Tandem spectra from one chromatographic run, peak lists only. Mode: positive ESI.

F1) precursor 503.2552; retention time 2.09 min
(503.2520,100.0) (447.1885,24.2) (313.1232,21.9) (283.1179,6.8) (323.2248,6.3) (420.9845,5.3) (257.0566,5.2) (487.3484,5.2)
(227.0459,4.9) (391.1327,3.9)

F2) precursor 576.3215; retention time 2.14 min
(576.3212,100.0) (88.1126,27.2) (531.2729,16.1) (119.0846,5.9) (263.1296,2.2) (397.1990,2.0) (133.0637,1.5) (411.1734,1.4)
(574.4689,1.1) (307.1165,0.8)

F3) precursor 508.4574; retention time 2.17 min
(491.2211,100.0) (435.1573,78.2) (379.0970,69.4) (378.0920,44.9) (434.1574,25.6) (508.4539,21.6) (88.1123,19.5) (322.0310,16.1)
(323.0360,14.7) (377.0884,13.9)

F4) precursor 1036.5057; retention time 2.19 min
(531.2729,100.0) (548.2990,44.2) (1036.5022,30.0) (397.1992,5.7) (119.0849,3.7) (307.1158,2.6) (411.1764,2.1) (263.1289,1.5)
(547.2680,1.3) (489.2138,1.3)

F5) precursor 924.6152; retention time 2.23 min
(394.3522,100.0) (377.3256,53.1) (195.1218,28.7) (924.6203,15.9) (531.2708,3.6) (548.2951,1.4) (133.0836,1.0)

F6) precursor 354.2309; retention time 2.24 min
(295.1943,100.0) (354.2310,41.1) (313.2081,29.4) (337.2336,11.3) (331.2169,5.4) (336.3233,3.6) (331.2399,2.7) (319.2381,1.8)
(314.2072,1.7) (156.9764,1.2)

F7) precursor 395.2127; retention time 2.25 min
(195.1215,100.0) (378.3298,88.9) (196.1248,62.0) (89.0604,23.8) (313.2006,23.1) (313.1697,22.9) (133.0858,22.8) (295.1972,19.6)
(354.2339,16.2) (377.2053,11.3)

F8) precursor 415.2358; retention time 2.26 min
(295.1928,100.0) (313.2047,32.8) (355.2163,19.6) (373.2284,6.9) (119.0842,3.7) (296.2000,3.4) (331.2163,3.1) (98.9750,1.9)
(355.2595,1.1)

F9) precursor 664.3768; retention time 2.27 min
(664.3723,100.0) (647.3567,15.8) (647.2111,8.8) (604.3723,4.6) (535.2344,2.6) (531.2750,2.4) (119.0557,2.2) (647.4128,1.7)
(407.2329,0.9) (295.1178,0.8)

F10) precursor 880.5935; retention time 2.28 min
(531.2735,100.0) (548.3009,41.7) (880.5864,14.7) (350.3278,10.8) (397.2006,7.3) (333.2975,5.3) (151.0975,4.4) (119.0869,3.2)
(263.1265,3.0) (411.1842,2.1)

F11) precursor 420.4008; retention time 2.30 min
(88.1134,100.0) (325.0382,38.5) (420.3999,35.9) (171.1350,21.4) (335.1830,20.9) (313.0067,20.2) (403.1563,20.0) (301.1957,17.3)
(361.2202,10.8) (403.3016,7.2)

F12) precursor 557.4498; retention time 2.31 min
(301.2109,100.0) (557.4514,17.6) (471.2282,4.9) (59.0628,3.5) (455.2211,3.1) (437.2083,2.5) (487.1606,2.4) (453.2151,2.3)
(453.2278,2.2) (421.1997,2.1)

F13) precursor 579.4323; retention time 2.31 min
(579.4305,100.0) (301.2118,88.3) (553.2256,20.2) (519.2602,8.4) (521.2202,5.6) (519.2002,4.2) (519.2806,4.2) (319.2168,3.3)
(521.3909,2.8) (323.2172,2.2)

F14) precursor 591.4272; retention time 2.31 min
(591.4341,100.0) (59.0626,57.2) (533.3528,24.6) (550.1573,14.3) (589.4216,9.9) (102.1274,4.1)

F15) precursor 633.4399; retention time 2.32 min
(573.4151,100.0) (591.4250,28.4) (355.2835,19.0) (377.1960,17.7) (453.1832,7.7) (574.4255,6.5) (102.1256,6.3) (395.2169,5.4)
(573.1349,5.2) (471.1976,5.1)

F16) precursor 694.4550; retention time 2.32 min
(579.5336,100.0) (574.4185,49.6) (378.1974,14.0) (634.4310,13.8) (377.2037,9.9) (592.4547,9.4) (652.4210,8.5) (573.4132,8.0)
(652.4498,5.8) (592.4328,4.9)

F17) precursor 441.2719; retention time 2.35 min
(59.0626,100.0) (380.9546,47.7) (364.1559,25.5) (383.3148,17.4) (381.1921,17.4) (357.0497,16.8) (340.2444,12.3) (311.2509,11.8)
(172.9546,11.7) (298.9745,11.5)

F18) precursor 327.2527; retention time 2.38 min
(327.2516,100.0) (251.0455,18.4) (215.0303,17.0) (127.1131,15.7) (57.0720,12.7) (98.9819,11.6) (152.0620,5.7) (59.0692,5.4)
(174.9945,3.1) (228.0980,2.6)

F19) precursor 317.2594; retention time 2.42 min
(256.9637,100.0) (274.9706,33.5) (243.1875,21.5) (187.1245,12.6) (98.9752,12.5) (300.2691,9.6) (214.9544,8.1) (317.2609,6.5)
(139.1110,6.5) (261.2048,5.9)

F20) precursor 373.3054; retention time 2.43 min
(59.0624,100.0) (373.3036,53.2) (271.9394,18.1) (289.9474,9.3) (289.9351,4.5) (356.1059,4.2) (235.1512,2.7)

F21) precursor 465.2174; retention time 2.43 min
(331.1434,100.0) (235.1466,93.2) (220.1235,42.6) (223.1462,23.5) (465.2171,21.0) (237.1635,19.8) (119.0851,8.6) (222.1451,6.2)
(313.1361,5.9) (339.0003,4.1)

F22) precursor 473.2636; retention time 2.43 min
(473.2649,100.0) (413.2197,35.9) (59.0628,25.1) (431.2285,11.0) (241.0752,5.6) (414.2216,4.6) (315.1418,2.7) (259.0833,2.4)
(350.8785,1.4) (297.1359,1.3)

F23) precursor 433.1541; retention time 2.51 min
(433.1549,100.0) (416.2191,64.8) (377.0909,55.9) (416.2601,20.1) (119.0867,14.5) (279.1129,13.6) (321.0254,11.5) (271.1977,10.6)
(335.1831,8.7) (256.9595,7.3)

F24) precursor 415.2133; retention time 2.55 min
(415.2160,100.0) (119.0835,55.9) (256.9611,46.0) (332.9424,17.3) (295.1998,13.6) (180.9699,8.0) (313.1385,6.3) (102.1259,6.0)
(264.1315,5.8) (135.0767,5.5)

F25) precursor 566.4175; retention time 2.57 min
(566.4141,100.0) (510.3530,86.6) (184.0729,21.8) (525.2197,14.0) (102.1261,7.9) (104.1056,6.8) (522.1837,4.8) (492.3527,4.7)
(455.1214,4.5) (455.1606,4.5)

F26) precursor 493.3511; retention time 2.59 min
(493.3493,100.0) (476.2961,10.6) (364.1762,7.2) (420.2364,4.3) (363.1674,2.4) (349.2319,2.3) (476.3172,1.8) (59.0607,1.8)
(377.0948,1.6) (252.0483,1.3)

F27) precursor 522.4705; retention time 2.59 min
(522.4720,100.0) (88.1128,47.1) (449.1429,32.5) (328.2487,18.5) (283.1774,8.6) (378.0917,3.3)

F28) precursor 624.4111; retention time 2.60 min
(624.4193,100.0) (59.0637,27.3) (259.0059,26.2) (465.1750,12.8) (478.3083,6.5) (59.0708,4.6)

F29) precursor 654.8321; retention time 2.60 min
(637.3024,100.0) (581.2407,69.6) (525.1788,20.6) (638.3091,14.4) (337.0227,6.9) (393.0849,6.7) (582.2448,5.2) (469.1161,4.1)
(635.2548,1.2) (526.1805,1.0)

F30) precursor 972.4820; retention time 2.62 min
(637.3029,100.0) (654.3293,27.4) (972.4785,20.7) (581.2396,13.0) (525.1747,1.5)

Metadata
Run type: pooled QC
Method: positive mode
Dataset: Metabolomics Workbench ST000699 - GNPS - Human vitreous amino acid & lipid analysis
Repository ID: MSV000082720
